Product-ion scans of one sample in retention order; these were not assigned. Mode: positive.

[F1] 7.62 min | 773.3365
87.045/1
89.060/5
91.058/1
95.016/2
103.076/26
104.080/1
111.045/1
133.086/3
147.047/2
147.102/6
155.070/3
173.081/1
301.059/4
302.059/4
303.057/6
304.059/2
344.976/1
773.340/100

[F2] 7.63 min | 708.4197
87.045/4
89.060/10
103.076/100
104.079/5
115.075/5
117.091/4
133.086/5
147.047/12
147.101/25
159.101/4
181.071/4
191.073/4
207.087/5
221.084/5
239.095/30
240.096/7
251.113/5
708.420/8

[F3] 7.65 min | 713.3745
87.044/2
89.060/6
91.058/2
95.016/4
103.076/35
104.079/2
117.091/1
133.086/4
145.067/1
147.047/3
147.101/7
155.070/2
191.074/1
225.042/2
285.010/1
359.028/2
447.344/1
713.374/100

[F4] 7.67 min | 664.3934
87.045/3
89.060/7
91.058/3
103.076/100
104.079/5
115.076/4
133.086/5
147.047/12
147.101/23
159.101/4
181.071/5
191.073/4
207.087/6
221.084/5
239.095/28
240.095/6
251.112/5
664.394/6

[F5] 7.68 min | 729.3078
87.044/1
89.060/4
91.058/1
95.016/2
103.076/21
104.079/2
133.086/3
147.047/2
147.102/5
155.072/2
177.114/1
300.067/1
301.059/3
302.059/3
303.057/6
304.058/2
359.034/1
729.314/100

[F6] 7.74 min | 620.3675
89.060/6
91.058/4
103.076/100
104.079/5
115.076/4
147.047/11
147.101/24
159.102/3
181.071/7
191.073/5
207.086/9
221.088/5
239.095/27
240.095/6
251.113/7
263.112/3
620.367/7

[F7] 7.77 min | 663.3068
89.060/16
91.058/5
95.016/5
103.076/84
104.079/4
133.086/9
147.047/8
147.101/20
191.073/3
207.087/3
221.084/5
239.095/27
281.050/7
283.029/6
299.061/100
300.062/28
301.059/10
447.346/3

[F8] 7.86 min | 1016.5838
89.060/4
103.076/100
104.079/4
115.075/3
147.047/6
147.101/28
181.071/6
191.073/3
207.086/10
225.043/7
251.113/6

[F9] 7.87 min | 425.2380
87.045/3
89.060/5
95.016/4
103.076/100
104.079/5
147.047/3
147.101/13
163.060/7
167.055/6
169.037/3
181.071/22
207.087/12
208.088/4
225.043/5
397.227/5

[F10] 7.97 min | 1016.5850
87.044/3
89.061/4
91.058/4
95.016/4
103.076/100
104.079/5
133.086/3
147.049/5
147.101/23
181.071/4
207.086/6
225.043/11
227.022/3
251.113/5
311.098/7

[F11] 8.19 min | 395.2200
116.973/35
116.986/24
131.000/23
145.016/22
158.995/32
173.011/56
174.990/79
177.008/50
189.006/85
191.004/23
203.021/29
313.167/25
331.177/100
332.180/24
333.173/28
349.188/75
351.184/23
367.199/28

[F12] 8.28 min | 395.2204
116.973/47
116.986/26
145.016/26
158.995/33
173.011/65
174.990/93
176.988/23
177.008/55
187.029/25
189.006/100
191.024/26
203.021/31
313.167/23
331.177/95
332.180/23
333.173/27
349.188/78
367.198/27

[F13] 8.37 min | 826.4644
87.045/4
89.060/11
91.058/5
95.016/4
103.076/100
104.079/5
115.076/4
117.091/4
133.086/6
147.047/9
147.101/25
159.101/4
191.073/4
225.043/31
226.043/6
227.022/5
237.079/5
826.465/4

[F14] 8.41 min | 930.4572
87.044/5
89.060/17
91.058/48
95.016/5
103.076/97
104.079/5
133.086/11
147.047/5
147.101/26
268.978/10
285.009/52
286.010/12
303.020/10
355.069/100
356.070/36
357.068/10
373.080/16
374.081/6

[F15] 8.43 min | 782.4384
87.045/4
89.060/9
91.058/5
95.016/4
103.076/100
104.079/5
115.075/4
117.091/3
133.086/5
147.047/10
147.101/25
159.101/3
191.073/4
225.043/29
226.043/5
227.022/5
237.079/7
782.438/5

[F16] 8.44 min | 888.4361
89.060/15
91.058/36
95.016/6
103.076/100
104.079/7
133.086/10
147.047/5
147.101/24
285.009/22
286.010/17
287.007/15
355.070/31
356.070/41
357.068/49
358.068/11
373.081/6
374.080/7
375.079/7

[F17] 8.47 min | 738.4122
87.044/3
89.060/8
91.058/5
95.016/4
103.076/100
104.079/5
115.075/3
133.086/5
147.047/11
147.101/24
191.073/5
225.043/27
226.043/5
227.022/4
237.079/8
249.079/3
255.089/4
738.411/4

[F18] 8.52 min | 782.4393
87.045/4
89.060/9
91.058/6
95.016/4
103.076/100
104.079/5
115.076/4
117.091/3
133.086/6
147.047/11
147.101/26
159.101/3
191.073/5
225.043/29
226.043/5
227.022/5
237.079/6
782.437/6

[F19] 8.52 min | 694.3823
87.045/3
89.060/8
91.058/6
95.016/5
103.076/100
104.079/5
115.075/3
133.086/5
147.047/9
147.101/25
191.073/4
207.087/3
225.043/21
226.043/4
227.021/4
237.079/9
255.089/3
694.385/3

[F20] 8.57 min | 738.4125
87.045/3
89.060/7
91.058/5
95.016/4
103.076/100
104.079/5
115.076/3
133.086/4
147.047/12
147.101/24
159.102/3
191.073/4
225.043/28
226.043/5
227.022/4
237.079/8
255.090/3
738.412/5

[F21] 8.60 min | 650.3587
89.060/5
91.058/4
103.076/100
104.079/5
115.076/3
147.047/4
147.101/24
181.071/4
207.087/6
225.043/20
226.043/4
227.022/3
237.079/12
251.113/4
255.089/5
281.105/5
650.359/3

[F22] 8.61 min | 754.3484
89.060/10
91.058/48
103.076/62
104.079/3
133.086/6
147.101/16
268.978/10
285.009/47
286.009/12
287.008/4
303.020/8
309.278/9
355.069/100
356.070/36
357.068/11
373.080/15
374.081/6
754.352/3

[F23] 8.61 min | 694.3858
89.060/5
91.058/4
103.076/100
104.079/5
115.076/4
147.047/10
147.101/26
181.071/3
191.073/4
207.086/4
225.043/26
226.043/4
227.022/4
237.079/11
249.079/3
251.112/4
255.089/4
694.385/4

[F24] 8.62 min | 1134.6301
87.045/3
89.060/5
95.016/3
103.076/100
104.080/4
147.047/6
147.101/27
181.071/4
207.087/5
225.043/4
237.083/5
251.113/3
299.061/10

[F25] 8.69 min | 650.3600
89.060/5
91.058/6
103.076/100
104.079/5
133.086/3
147.047/4
147.101/24
181.071/4
207.087/6
225.043/19
226.043/4
227.022/3
237.079/13
238.080/3
249.079/3
251.112/4
255.089/5
281.105/5

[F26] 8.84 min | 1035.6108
87.045/3
89.060/9
95.017/6
103.076/75
104.080/4
133.086/4
147.047/6
147.103/18
225.046/3
348.180/6
406.194/3
665.436/3
683.435/10
857.475/8
858.483/4
1035.612/100

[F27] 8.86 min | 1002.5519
89.060/5
95.016/3
103.076/100
104.079/4
147.047/6
147.101/24
181.071/4
207.086/3
225.043/4
237.079/4
299.061/12

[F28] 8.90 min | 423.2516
103.076/25
116.972/31
116.985/26
145.016/23
158.995/32
173.011/54
174.990/79
177.008/50
185.011/22
187.026/27
189.005/95
199.026/23
203.021/35
341.198/28
359.209/100
360.212/24
361.204/28
377.219/62

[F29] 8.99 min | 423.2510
116.973/33
116.986/22
145.016/22
158.995/31
173.011/54
174.990/74
177.008/48
185.011/24
187.029/22
189.006/94
191.004/23
191.024/24
203.021/33
341.199/29
359.209/100
360.212/28
361.204/31
377.219/63

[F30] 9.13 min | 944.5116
87.045/5
89.060/11
95.016/4
103.076/100
104.079/5
115.075/3
117.091/4
133.086/6
147.047/9
147.101/25
149.045/5
159.101/4
167.055/16
191.073/3
225.043/5
299.061/19
300.062/5
369.122/3

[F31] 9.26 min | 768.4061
89.060/4
95.016/3
103.076/100
104.079/5
115.075/3
147.047/9
147.101/26
149.045/4
159.101/3
167.055/12
191.073/4
207.086/4
225.043/5
237.079/7
299.061/13
300.062/4
311.097/5

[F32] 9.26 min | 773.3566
87.045/2
89.060/6
91.058/2
95.016/5
103.076/46
104.079/3
133.086/4
145.068/2
147.047/5
147.101/10
167.055/2
189.094/1
191.073/1
225.043/2
299.061/2
447.348/1
773.360/100

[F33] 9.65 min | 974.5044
87.045/5
89.060/9
91.058/5
95.016/5
103.076/100
104.079/5
115.076/4
117.091/5
133.086/6
147.047/9
147.101/25
167.055/8
191.073/4
195.050/3
225.042/4
237.079/3
239.095/16
299.061/10

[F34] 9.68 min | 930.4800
87.044/4
89.060/8
91.058/6
95.016/4
103.076/100
104.079/4
115.076/4
117.091/4
133.086/4
147.047/10
147.101/24
167.055/8
191.073/5
225.042/4
237.079/4
239.095/16
240.096/4
299.061/9

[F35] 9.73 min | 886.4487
87.045/3
89.060/7
91.058/5
95.016/5
103.076/100
104.079/5
115.076/4
133.086/4
147.047/11
147.101/24
167.055/7
191.073/4
225.042/4
237.079/4
239.095/14
299.061/10

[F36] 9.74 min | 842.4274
87.044/4
89.060/6
91.058/5
95.016/4
103.076/100
104.079/5
115.075/3
133.086/4
147.047/9
147.101/26
159.101/3
167.055/6
225.043/5
237.079/5
239.095/12
299.061/8
311.098/3
447.346/3

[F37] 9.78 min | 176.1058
82.053/28
83.061/4
93.045/8
94.053/15
95.061/20
108.068/8
110.072/4
120.056/6
122.071/6
134.071/50
135.079/100
136.074/5
136.085/10
137.082/4
149.082/4
153.089/8
161.082/8
176.106/61

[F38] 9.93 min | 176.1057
82.053/30
83.061/5
93.045/9
94.053/17
95.061/23
108.068/9
109.077/4
110.072/5
120.056/7
122.071/7
134.071/55
135.079/100
136.074/7
136.086/13
137.082/5
153.090/7
161.082/9
176.106/59

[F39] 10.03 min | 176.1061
82.053/30
83.061/4
93.045/8
94.053/14
95.061/20
97.076/3
108.068/9
120.056/6
122.071/5
134.071/50
135.079/100
136.074/5
136.085/11
137.082/4
149.082/4
153.089/8
161.082/8
176.106/61

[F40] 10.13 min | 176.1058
82.053/37
83.061/4
93.045/9
94.053/17
95.061/25
108.068/10
110.072/4
120.056/7
122.071/6
134.071/56
135.079/100
136.074/5
136.086/12
137.082/4
149.082/4
153.089/7
161.082/10
176.106/66

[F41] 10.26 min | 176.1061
82.053/28
93.045/9
94.053/16
95.061/21
97.076/5
108.068/9
110.072/5
120.056/6
122.071/6
134.071/60
135.079/100
136.074/6
136.086/13
137.082/6
149.082/5
153.089/7
161.082/8
176.106/56

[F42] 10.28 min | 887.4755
87.045/4
89.060/11
91.058/5
95.016/7
103.076/100
104.079/5
133.086/4
147.047/6
147.101/20
225.046/5
299.063/4

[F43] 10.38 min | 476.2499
111.045/3
155.070/47
173.081/11
200.237/100
201.240/20
217.110/7
389.188/9
433.206/52
434.210/13

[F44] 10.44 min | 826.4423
87.045/4
89.060/13
91.058/5
95.016/7
103.076/100
104.080/4
133.086/6
147.047/7
147.101/18
167.058/3
225.042/4
299.061/6
359.034/4

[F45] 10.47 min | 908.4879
87.045/4
89.060/12
91.058/5
95.016/7
103.076/100
104.080/6
133.086/7
147.047/8
147.102/20
225.042/6
299.062/5

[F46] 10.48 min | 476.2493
111.045/8
155.072/72
156.075/3
173.081/16
200.240/100
201.244/26
217.108/11
389.183/6
433.206/54
434.209/14

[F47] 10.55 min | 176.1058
82.053/38
83.061/4
93.045/9
94.053/20
95.061/25
108.068/10
110.071/5
120.056/7
122.071/5
134.071/61
135.079/100
136.074/6
136.086/12
137.082/5
149.082/4
153.089/6
161.082/10
176.106/61

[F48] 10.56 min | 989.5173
87.045/4
89.060/12
91.058/6
95.016/7
103.076/100
104.080/4
133.086/7
147.047/6
147.101/19
167.057/4
195.053/4
225.046/5
285.014/4
299.066/5
447.354/4

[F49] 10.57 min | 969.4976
87.045/4
89.060/11
91.058/4
95.016/8
103.076/100
104.080/7
133.088/5
147.049/6
147.101/20
225.043/5
299.067/4

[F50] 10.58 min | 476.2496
85.077/4
111.045/9
155.070/65
156.075/3
173.081/12
200.237/100
201.240/21
217.110/12
389.187/8
433.207/52
434.210/13

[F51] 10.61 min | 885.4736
87.045/4
89.060/13
91.058/5
95.016/6
103.076/100
104.080/5
133.088/7
147.047/7
147.101/19
225.043/6
299.066/4
447.353/3

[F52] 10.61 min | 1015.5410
89.060/12
95.017/5
103.076/100
104.079/6
133.088/4
147.047/5
147.101/20
225.043/6
447.356/3

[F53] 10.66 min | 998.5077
87.045/4
89.060/11
91.059/4
95.017/6
103.076/100
104.079/6
133.086/7
147.049/7
147.101/22
167.057/3
225.043/5
299.066/5

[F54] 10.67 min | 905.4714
87.045/5
89.060/12
91.059/5
95.017/7
103.076/100
104.080/5
117.092/3
133.087/4
145.069/4
147.047/7
147.101/17
225.046/5
299.066/5
447.353/3

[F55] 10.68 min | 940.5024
87.045/4
89.060/11
95.016/8
103.076/100
104.079/5
133.086/6
147.049/6
147.101/18
167.058/3
225.043/5
299.067/4
447.355/4

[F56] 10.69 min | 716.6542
89.060/32
91.058/6
95.017/8
103.076/100
133.087/17
145.070/7
147.049/9
147.093/5
147.104/23
167.029/5
167.058/7
177.114/5
281.248/38
309.277/38
329.302/5
447.358/6

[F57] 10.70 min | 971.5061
87.045/4
89.060/12
91.059/4
95.017/6
103.076/100
104.079/7
133.086/5
147.047/6
147.102/16
225.046/4
299.066/4

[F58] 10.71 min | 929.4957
87.045/5
89.060/12
91.059/4
95.016/7
103.076/100
104.080/5
133.087/6
147.049/5
147.101/18
225.046/4
299.067/4
447.353/4

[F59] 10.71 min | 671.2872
90.978/4
95.017/1
103.076/10
525.896/1
671.288/100

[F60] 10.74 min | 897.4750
87.045/4
89.060/12
95.017/5
103.076/100
104.080/6
133.087/6
147.049/6
147.103/15
167.057/4
225.046/6
299.066/4
447.353/3

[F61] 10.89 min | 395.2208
116.972/44
116.984/29
131.000/25
158.995/33
173.011/59
174.990/79
176.986/27
177.006/56
189.006/99
191.004/25
191.024/26
313.167/27
331.177/100
333.172/30
334.810/28
349.188/89
351.186/26
367.199/29

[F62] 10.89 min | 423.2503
116.972/38
116.986/29
145.016/27
158.997/32
173.011/54
174.990/78
177.008/49
187.029/27
189.006/100
191.024/33
203.021/29
341.199/27
359.209/100
360.212/31
361.205/31
377.219/70
379.215/27
395.230/28

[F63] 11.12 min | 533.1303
102.092/9
155.072/21
179.000/45
218.998/6
245.013/9
245.050/7
260.039/6
267.053/37
271.026/60
289.037/53
290.044/6
315.057/21
318.798/7
336.808/10
377.089/81
378.096/7
505.145/10
533.131/100

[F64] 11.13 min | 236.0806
84.960/8
111.046/8
113.965/8
155.070/38
155.975/9
163.028/18
169.933/17
173.081/10
183.912/17
193.100/7
201.923/22
203.938/19
213.892/7
213.922/100
214.085/14
219.936/7
231.934/11
236.080/47

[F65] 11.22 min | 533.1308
155.072/7
179.000/52
245.013/7
245.049/12
267.056/25
271.026/60
272.032/6
289.036/43
290.045/7
315.057/23
336.807/9
366.840/6
377.089/93
378.099/23
505.144/19
533.132/100

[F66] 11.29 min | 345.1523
84.961/3
155.071/17
173.083/5
193.117/3
217.110/4
226.894/7
253.882/5
294.870/4
306.814/3
308.852/3
322.867/4
336.808/4
345.152/100

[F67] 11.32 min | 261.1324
83.050/11
84.961/8
111.044/15
113.964/12
114.092/11
127.077/7
149.023/10
155.070/100
156.076/11
173.081/29
208.886/8
217.110/8
224.898/17
226.894/13
237.908/31
255.922/9
256.886/13
261.132/33

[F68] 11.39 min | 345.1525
80.950/2
155.072/12
173.083/9
194.004/2
226.896/3
253.882/4
258.304/2
289.907/2
322.867/4
345.152/100

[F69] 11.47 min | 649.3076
83.050/6
100.097/5
111.045/12
129.056/6
141.139/4
155.070/100
173.083/27
217.110/27

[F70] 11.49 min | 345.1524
83.050/2
83.982/2
132.042/2
155.072/11
173.082/4
294.873/3
308.364/2
322.867/8
336.852/3
345.152/100

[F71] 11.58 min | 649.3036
83.969/3
111.045/8
155.070/100
173.083/20
217.110/22
440.024/5
482.994/5
649.312/12

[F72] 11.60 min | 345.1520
84.961/2
111.045/3
150.084/2
155.072/14
173.082/7
253.883/3
273.343/2
294.870/4
309.857/4
322.867/10
345.152/100

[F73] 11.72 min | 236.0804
155.070/11
163.030/6
169.933/20
183.912/18
185.928/5
201.922/24
203.938/20
213.922/100
214.085/4
214.926/7
219.933/9
231.933/17
236.080/14

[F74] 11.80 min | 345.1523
84.960/2
107.004/2
111.045/2
155.072/11
173.083/9
294.871/2
309.860/3
321.862/2
322.868/8
345.152/100

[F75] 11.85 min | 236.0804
155.070/15
163.028/7
169.933/20
173.083/4
183.912/17
185.928/6
193.100/3
201.922/26
203.938/22
213.894/3
213.922/100
214.085/5
214.926/7
219.933/11
231.933/16
236.080/12

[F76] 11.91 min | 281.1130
87.045/5
89.060/33
107.072/33
147.057/14
149.072/6
175.053/21
193.063/4
193.100/26
219.076/100
220.082/16
226.896/5
231.902/7
236.881/14
237.087/47
241.887/5
253.885/14
257.877/4
259.896/9

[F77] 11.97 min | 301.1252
84.961/3
85.074/2
155.071/5
206.890/6
224.901/12
251.234/3
251.888/13
254.851/4
256.855/4
268.854/5
269.854/4
301.125/100

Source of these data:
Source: Homo sapiens
Acquired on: Q Exactive
Study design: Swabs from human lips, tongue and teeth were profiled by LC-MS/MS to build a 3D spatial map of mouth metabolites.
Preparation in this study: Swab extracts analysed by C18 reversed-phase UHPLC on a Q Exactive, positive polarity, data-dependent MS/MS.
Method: C18 RP-UHPLC, Q Exactive, positive mode
Material: mouth swab
Project: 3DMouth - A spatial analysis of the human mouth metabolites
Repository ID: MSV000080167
